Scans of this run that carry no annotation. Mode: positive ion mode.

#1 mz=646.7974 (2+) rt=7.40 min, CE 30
m/z:97.028, I:87;
m/z:115.039, I:49;
m/z:127.039, I:56;
m/z:145.049, I:69;
m/z:161.133, I:43;
m/z:457.206, I:97;
m/z:457.708, I:46;
m/z:526.757, I:146;
m/z:527.257, I:67;
m/z:535.761, I:376;
m/z:536.263, I:160;
m/z:565.773, I:108;
m/z:616.788, I:218;
m/z:617.289, I:93;
m/z:646.798, I:999;
m/z:816.465, I:55;
m/z:817.468, I:62;
m/z:818.469, I:51;
m/z:943.447, I:40;
m/z:1043.462, I:41;
m/z:1070.513, I:51;
m/z:1130.536, I:65

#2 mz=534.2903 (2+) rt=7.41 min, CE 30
m/z:84.081, I:65;
m/z:85.029, I:401;
m/z:87.044, I:46;
m/z:91.039, I:90;
m/z:97.029, I:298;
m/z:112.076, I:202;
m/z:115.039, I:252;
m/z:127.039, I:162;
m/z:133.050, I:52;
m/z:145.050, I:306;
m/z:163.060, I:192;
m/z:241.071, I:44;
m/z:259.081, I:66;
m/z:295.103, I:258;
m/z:325.114, I:125;
m/z:414.337, I:509;
m/z:415.339, I:130;
m/z:432.348, I:102;
m/z:576.390, I:999;
m/z:577.393, I:319;
m/z:594.399, I:86

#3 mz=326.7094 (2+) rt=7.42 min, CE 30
m/z:58.042, I:50;
m/z:73.029, I:176;
m/z:80.055, I:144;
m/z:87.044, I:70;
m/z:89.060, I:999;
m/z:102.067, I:124;
m/z:124.081, I:75;
m/z:133.086, I:545;
m/z:155.099, I:85;
m/z:177.112, I:230;
m/z:199.125, I:76;
m/z:221.138, I:78

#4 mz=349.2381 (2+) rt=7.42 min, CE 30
m/z:73.029, I:134;
m/z:80.055, I:114;
m/z:84.080, I:40;
m/z:86.097, I:94;
m/z:87.044, I:182;
m/z:89.060, I:999;
m/z:90.063, I:50;
m/z:102.068, I:48;
m/z:103.039, I:50;
m/z:130.065, I:43;
m/z:133.086, I:593;
m/z:155.099, I:70;
m/z:177.112, I:221;
m/z:199.125, I:52;
m/z:221.137, I:75;
m/z:635.382, I:78

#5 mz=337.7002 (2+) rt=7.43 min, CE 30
m/z:68.441, I:223;
m/z:70.066, I:171;
m/z:86.060, I:144;
m/z:86.097, I:222;
m/z:87.044, I:218;
m/z:89.060, I:999;
m/z:97.426, I:121;
m/z:124.076, I:131;
m/z:132.080, I:135;
m/z:133.086, I:373;
m/z:144.077, I:122;
m/z:166.090, I:208;
m/z:177.112, I:143;
m/z:178.086, I:330;
m/z:188.102, I:289;
m/z:210.115, I:161;
m/z:214.107, I:191;
m/z:437.237, I:150;
m/z:481.259, I:386;
m/z:525.288, I:499;
m/z:526.290, I:122;
m/z:569.314, I:209

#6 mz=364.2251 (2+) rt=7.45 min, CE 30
m/z:59.050, I:156;
m/z:67.949, I:270;
m/z:67.953, I:125;
m/z:73.029, I:185;
m/z:80.055, I:123;
m/z:84.081, I:101;
m/z:86.097, I:176;
m/z:87.044, I:703;
m/z:89.060, I:999;
m/z:97.425, I:198;
m/z:102.068, I:104;
m/z:103.039, I:592;
m/z:103.075, I:178;
m/z:133.086, I:490;
m/z:177.112, I:161;
m/z:199.125, I:85;
m/z:221.139, I:174;
m/z:243.151, I:154;
m/z:338.194, I:276;
m/z:338.693, I:116;
m/z:347.200, I:143;
m/z:618.137, I:88

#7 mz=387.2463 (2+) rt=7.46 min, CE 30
m/z:59.050, I:55;
m/z:73.029, I:121;
m/z:80.055, I:75;
m/z:86.097, I:68;
m/z:87.044, I:999;
m/z:89.060, I:686;
m/z:102.067, I:61;
m/z:103.039, I:52;
m/z:131.070, I:66;
m/z:133.086, I:404;
m/z:177.112, I:108;
m/z:221.139, I:66;
m/z:228.644, I:60;
m/z:369.728, I:153

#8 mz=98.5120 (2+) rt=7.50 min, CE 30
m/z:50.249, I:53;
m/z:53.039, I:64;
m/z:55.055, I:133;
m/z:56.763, I:51;
m/z:57.935, I:99;
m/z:66.251, I:65;
m/z:68.941, I:57;
m/z:69.843, I:114;
m/z:70.066, I:124;
m/z:72.938, I:91;
m/z:78.027, I:63;
m/z:79.043, I:51;
m/z:79.055, I:226;
m/z:80.364, I:50;
m/z:81.070, I:999;
m/z:87.004, I:249;
m/z:90.948, I:62;
m/z:91.811, I:53;
m/z:94.477, I:50;
m/z:113.964, I:119;
m/z:129.654, I:52;
m/z:131.974, I:93

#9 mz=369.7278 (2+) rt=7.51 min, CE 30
m/z:59.050, I:113;
m/z:73.029, I:91;
m/z:80.055, I:46;
m/z:87.044, I:999;
m/z:89.060, I:617;
m/z:101.060, I:76;
m/z:103.039, I:67;
m/z:131.070, I:68;
m/z:133.086, I:279;
m/z:177.112, I:108;
m/z:199.125, I:59;
m/z:221.139, I:53

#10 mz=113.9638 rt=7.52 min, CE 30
m/z:50.378, I:426;
m/z:61.783, I:395;
m/z:68.653, I:820;
m/z:68.656, I:723;
m/z:71.765, I:365;
m/z:72.372, I:357;
m/z:90.895, I:446;
m/z:91.155, I:435;
m/z:97.425, I:999;
m/z:100.471, I:458;
m/z:102.038, I:386

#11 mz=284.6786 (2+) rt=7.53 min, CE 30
m/z:57.070, I:58;
m/z:68.594, I:93;
m/z:69.070, I:56;
m/z:71.086, I:105;
m/z:84.081, I:302;
m/z:86.097, I:191;
m/z:97.423, I:69;
m/z:126.091, I:276;
m/z:140.107, I:67;
m/z:159.138, I:71;
m/z:166.086, I:73;
m/z:183.612, I:378;
m/z:184.113, I:72;
m/z:193.097, I:92;
m/z:195.113, I:70;
m/z:204.618, I:59;
m/z:213.623, I:126;
m/z:222.136, I:999;
m/z:222.638, I:247;
m/z:343.165, I:132;
m/z:358.176, I:81;
m/z:443.264, I:99

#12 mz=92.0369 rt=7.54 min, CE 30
m/z:52.019, I:482;
m/z:63.046, I:280;
m/z:64.974, I:326;
m/z:89.002, I:999

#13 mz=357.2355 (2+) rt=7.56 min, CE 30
m/z:58.042, I:41;
m/z:73.029, I:167;
m/z:80.055, I:147;
m/z:87.044, I:79;
m/z:89.060, I:999;
m/z:102.067, I:114;
m/z:124.081, I:62;
m/z:133.086, I:575;
m/z:155.099, I:68;
m/z:177.112, I:256;
m/z:199.125, I:138;
m/z:221.138, I:170;
m/z:243.151, I:88;
m/z:340.209, I:477;
m/z:340.711, I:154;
m/z:459.280, I:53;
m/z:503.306, I:56

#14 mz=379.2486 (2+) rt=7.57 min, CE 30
m/z:58.042, I:44;
m/z:72.081, I:47;
m/z:73.029, I:152;
m/z:80.055, I:145;
m/z:86.097, I:77;
m/z:87.044, I:194;
m/z:89.060, I:999;
m/z:102.067, I:80;
m/z:103.039, I:48;
m/z:124.081, I:67;
m/z:131.071, I:49;
m/z:133.086, I:490;
m/z:155.099, I:53;
m/z:177.112, I:212;
m/z:199.125, I:83;
m/z:221.138, I:122;
m/z:243.153, I:73;
m/z:265.163, I:50;
m/z:340.209, I:353;
m/z:340.709, I:84;
m/z:362.222, I:166;
m/z:362.726, I:86

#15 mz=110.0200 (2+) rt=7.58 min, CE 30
m/z:57.158, I:899;
m/z:58.818, I:749;
m/z:73.225, I:792;
m/z:74.167, I:745;
m/z:87.490, I:889;
m/z:158.080, I:862;
m/z:160.162, I:784;
m/z:171.934, I:760;
m/z:176.532, I:799;
m/z:177.701, I:999

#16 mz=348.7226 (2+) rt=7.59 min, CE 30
m/z:58.042, I:50;
m/z:73.029, I:190;
m/z:80.055, I:135;
m/z:87.044, I:87;
m/z:89.060, I:999;
m/z:102.068, I:124;
m/z:124.081, I:67;
m/z:133.086, I:524;
m/z:155.099, I:90;
m/z:177.112, I:248;
m/z:199.125, I:109;
m/z:221.139, I:104;
m/z:340.209, I:80

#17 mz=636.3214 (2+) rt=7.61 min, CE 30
m/z:91.039, I:83;
m/z:97.028, I:450;
m/z:115.039, I:326;
m/z:127.039, I:274;
m/z:133.049, I:94;
m/z:145.050, I:485;
m/z:161.133, I:82;
m/z:163.060, I:302;
m/z:255.210, I:233;
m/z:295.102, I:399;
m/z:309.119, I:127;
m/z:325.114, I:228;
m/z:430.333, I:190;
m/z:490.353, I:503;
m/z:491.355, I:101;
m/z:574.373, I:116;
m/z:592.383, I:455;
m/z:593.385, I:81;
m/z:652.405, I:999;
m/z:653.409, I:260;
m/z:738.440, I:129;
m/z:798.464, I:263

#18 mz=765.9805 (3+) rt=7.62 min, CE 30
m/z:159.092, I:191;
m/z:160.042, I:94;
m/z:509.624, I:55;
m/z:716.608, I:57;
m/z:722.285, I:63;
m/z:722.617, I:77;
m/z:760.306, I:136;
m/z:760.648, I:71;
m/z:760.975, I:116;
m/z:765.983, I:999;
m/z:772.352, I:60;
m/z:1028.989, I:63;
m/z:1083.412, I:60;
m/z:1487.111, I:58;
m/z:1776.240, I:63

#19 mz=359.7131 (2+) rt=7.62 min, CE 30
m/z:68.285, I:84;
m/z:86.096, I:126;
m/z:87.044, I:119;
m/z:89.060, I:999;
m/z:90.063, I:90;
m/z:97.425, I:90;
m/z:133.086, I:421;
m/z:144.077, I:67;
m/z:166.090, I:120;
m/z:177.113, I:155;
m/z:188.103, I:135;
m/z:210.116, I:145;
m/z:232.129, I:68;
m/z:342.215, I:94;
m/z:351.200, I:273;
m/z:351.702, I:89;
m/z:481.264, I:221;
m/z:525.288, I:340;
m/z:526.296, I:74;
m/z:569.316, I:313;
m/z:570.317, I:71;
m/z:613.338, I:138

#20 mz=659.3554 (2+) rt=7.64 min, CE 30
m/z:120.081, I:99;
m/z:129.102, I:204;
m/z:147.076, I:122;
m/z:157.061, I:230;
m/z:159.077, I:99;
m/z:175.072, I:151;
m/z:226.155, I:263;
m/z:228.098, I:263;
m/z:229.155, I:985;
m/z:230.158, I:73;
m/z:246.109, I:102;
m/z:268.129, I:80;
m/z:315.130, I:92;
m/z:333.141, I:195;
m/z:376.224, I:89;
m/z:493.289, I:123;
m/z:650.351, I:93;
m/z:659.357, I:999;
m/z:757.424, I:72;
m/z:985.570, I:192;
m/z:1089.558, I:267;
m/z:1090.561, I:114

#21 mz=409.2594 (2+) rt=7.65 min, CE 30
m/z:59.050, I:47;
m/z:68.161, I:87;
m/z:73.029, I:91;
m/z:73.065, I:44;
m/z:80.055, I:55;
m/z:86.097, I:41;
m/z:87.044, I:999;
m/z:89.060, I:654;
m/z:90.063, I:44;
m/z:102.068, I:85;
m/z:113.060, I:47;
m/z:128.107, I:110;
m/z:129.111, I:45;
m/z:131.070, I:95;
m/z:133.086, I:385;
m/z:177.112, I:100;
m/z:178.086, I:62;
m/z:221.138, I:48;
m/z:228.644, I:56;
m/z:250.657, I:69;
m/z:391.741, I:154;
m/z:392.244, I:56

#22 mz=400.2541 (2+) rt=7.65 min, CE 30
m/z:59.050, I:75;
m/z:73.029, I:51;
m/z:87.044, I:999;
m/z:89.060, I:222;
m/z:101.060, I:98;
m/z:103.039, I:71;
m/z:131.070, I:52;
m/z:133.086, I:89;
m/z:177.112, I:44;
m/z:219.123, I:67;
m/z:383.228, I:153;
m/z:400.255, I:62

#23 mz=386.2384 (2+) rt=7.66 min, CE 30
m/z:59.050, I:880;
m/z:69.003, I:75;
m/z:73.029, I:118;
m/z:80.055, I:65;
m/z:87.044, I:370;
m/z:89.060, I:999;
m/z:102.067, I:89;
m/z:103.039, I:373;
m/z:103.075, I:98;
m/z:117.091, I:227;
m/z:131.070, I:63;
m/z:133.086, I:502;
m/z:175.133, I:68;
m/z:177.112, I:247;
m/z:195.122, I:251;
m/z:220.060, I:75;
m/z:221.138, I:132;
m/z:253.164, I:113;
m/z:266.066, I:232;
m/z:360.207, I:119;
m/z:369.212, I:74;
m/z:369.249, I:679

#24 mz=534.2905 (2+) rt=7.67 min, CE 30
m/z:84.081, I:125;
m/z:85.028, I:826;
m/z:89.060, I:371;
m/z:91.039, I:166;
m/z:97.028, I:566;
m/z:103.075, I:349;
m/z:115.039, I:536;
m/z:127.039, I:374;
m/z:133.086, I:165;
m/z:145.050, I:602;
m/z:163.060, I:361;
m/z:255.210, I:256;
m/z:273.221, I:133;
m/z:295.103, I:400;
m/z:325.113, I:194;
m/z:414.338, I:296;
m/z:432.347, I:592;
m/z:517.320, I:213;
m/z:576.390, I:899;
m/z:577.388, I:302;
m/z:594.400, I:999;
m/z:595.404, I:253

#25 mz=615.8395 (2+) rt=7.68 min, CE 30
m/z:120.081, I:122;
m/z:129.102, I:175;
m/z:131.081, I:272;
m/z:157.097, I:99;
m/z:159.076, I:259;
m/z:181.097, I:69;
m/z:185.092, I:87;
m/z:226.155, I:267;
m/z:229.155, I:999;
m/z:246.108, I:116;
m/z:268.129, I:83;
m/z:493.289, I:407;
m/z:493.791, I:157;
m/z:527.800, I:81;
m/z:536.805, I:248;
m/z:537.306, I:67;
m/z:606.835, I:134;
m/z:607.335, I:64;
m/z:615.840, I:505;
m/z:985.571, I:90;
m/z:1002.524, I:296;
m/z:1003.524, I:125

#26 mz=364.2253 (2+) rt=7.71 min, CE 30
m/z:59.050, I:161;
m/z:73.029, I:161;
m/z:80.055, I:130;
m/z:87.044, I:385;
m/z:89.060, I:999;
m/z:102.067, I:92;
m/z:103.039, I:665;
m/z:103.075, I:130;
m/z:124.081, I:63;
m/z:131.070, I:93;
m/z:133.086, I:555;
m/z:147.065, I:59;
m/z:155.099, I:63;
m/z:177.112, I:224;
m/z:199.125, I:100;
m/z:206.115, I:66;
m/z:221.138, I:126;
m/z:228.128, I:59;
m/z:243.151, I:73;
m/z:250.141, I:56;
m/z:347.199, I:278;
m/z:347.700, I:86

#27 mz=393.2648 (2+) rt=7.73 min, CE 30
m/z:68.390, I:79;
m/z:73.029, I:59;
m/z:80.055, I:43;
m/z:87.044, I:369;
m/z:89.060, I:999;
m/z:97.422, I:42;
m/z:103.039, I:217;
m/z:131.070, I:66;
m/z:133.086, I:484;
m/z:149.023, I:61;
m/z:150.027, I:48;
m/z:177.112, I:176;
m/z:199.125, I:48;
m/z:221.139, I:57;
m/z:723.434, I:87;
m/z:740.463, I:102

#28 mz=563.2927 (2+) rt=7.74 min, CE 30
m/z:85.029, I:694;
m/z:87.044, I:135;
m/z:89.060, I:180;
m/z:91.039, I:181;
m/z:97.028, I:540;
m/z:103.039, I:170;
m/z:115.039, I:494;
m/z:127.039, I:320;
m/z:133.049, I:136;
m/z:145.050, I:649;
m/z:163.060, I:317;
m/z:255.211, I:215;
m/z:259.082, I:107;
m/z:295.102, I:372;
m/z:325.113, I:182;
m/z:430.330, I:165;
m/z:490.353, I:450;
m/z:574.374, I:189;
m/z:592.384, I:433;
m/z:634.395, I:115;
m/z:652.405, I:999;
m/z:653.411, I:200

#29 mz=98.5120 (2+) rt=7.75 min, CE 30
m/z:51.326, I:53;
m/z:54.835, I:55;
m/z:55.055, I:103;
m/z:56.943, I:49;
m/z:57.935, I:102;
m/z:69.274, I:135;
m/z:70.066, I:207;
m/z:71.050, I:94;
m/z:72.938, I:167;
m/z:79.055, I:251;
m/z:81.070, I:999;
m/z:87.004, I:259;
m/z:93.981, I:62;
m/z:97.009, I:89;
m/z:98.512, I:78;
m/z:113.964, I:148;
m/z:153.122, I:67;
m/z:196.934, I:59

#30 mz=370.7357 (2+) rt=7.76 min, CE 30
m/z:58.042, I:48;
m/z:73.029, I:188;
m/z:80.055, I:141;
m/z:87.044, I:104;
m/z:89.060, I:999;
m/z:102.068, I:117;
m/z:124.081, I:55;
m/z:133.086, I:543;
m/z:155.099, I:72;
m/z:177.112, I:240;
m/z:199.125, I:122;
m/z:221.139, I:135;
m/z:243.152, I:44;
m/z:362.222, I:95

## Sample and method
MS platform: Thermo Scientific Q Exactive Plus
